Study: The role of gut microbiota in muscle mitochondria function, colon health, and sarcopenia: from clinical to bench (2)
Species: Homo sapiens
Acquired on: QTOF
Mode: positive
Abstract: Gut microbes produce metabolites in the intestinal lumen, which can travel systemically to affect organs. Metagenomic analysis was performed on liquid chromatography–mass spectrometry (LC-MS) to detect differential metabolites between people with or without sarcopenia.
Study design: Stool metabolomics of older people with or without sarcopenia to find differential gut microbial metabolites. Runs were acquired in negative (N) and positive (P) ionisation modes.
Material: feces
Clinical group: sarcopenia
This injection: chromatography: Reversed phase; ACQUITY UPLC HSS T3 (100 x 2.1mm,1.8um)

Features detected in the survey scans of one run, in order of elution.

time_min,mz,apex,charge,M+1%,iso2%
1.66,270.181,3.3e2,-,-,-
1.67,309.144,8.3e2,-,-,-
1.67,280.118,7.9e2,-,-,-
1.67,181.098,6.6e2,-,-,-
1.67,150.092,5.7e2,-,-,-
1.67,53.020,5.6e2,-,-,-
1.67,273.181,4.9e2,-,-,-
1.67,153.091,4.8e2,-,-,-
1.67,94.041,3.5e2,-,-,-
1.67,271.080,3.2e2,-,-,-
1.68,304.223,1.0e3,-,-,-
1.68,521.146,3.7e2,-,-,-
1.68,86.061,3.6e2,-,-,-
1.69,128.107,6.0e2,-,-,-
1.69,182.082,5.4e2,-,-,-
1.69,229.154,5.3e2,-,-,-
1.69,240.126,4.9e2,-,-,-
1.69,361.110,4.1e2,-,-,-
1.69,277.076,3.5e2,-,-,-
1.69,175.144,3.5e2,-,-,-
1.70,150.055,1.7e3,-,-,-
1.70,197.092,1.3e3,-,-,-
1.70,283.079,6.7e2,-,-,-
1.70,249.010,5.0e2,-,-,-
1.70,169.049,4.7e2,-,-,-
1.70,403.189,4.6e2,-,-,-
1.70,385.110,4.0e2,-,-,-
1.70,77.039,3.8e2,-,-,-
1.70,172.097,3.6e2,-,-,-
1.70,130.087,3.6e2,-,-,-
1.70,266.186,3.1e2,-,-,-
1.70,244.128,3.1e2,-,-,-
1.70,81.033,3.0e2,-,-,-
1.70,193.097,2.9e2,-,-,-
1.70,203.139,1.6e3,-,-,-
1.70,165.131,1.1e3,-,-,-
1.70,204.123,9.6e2,-,-,-
1.70,237.128,8.4e2,-,-,-
1.70,223.107,8.0e2,-,-,-
1.70,253.155,7.2e2,-,-,-
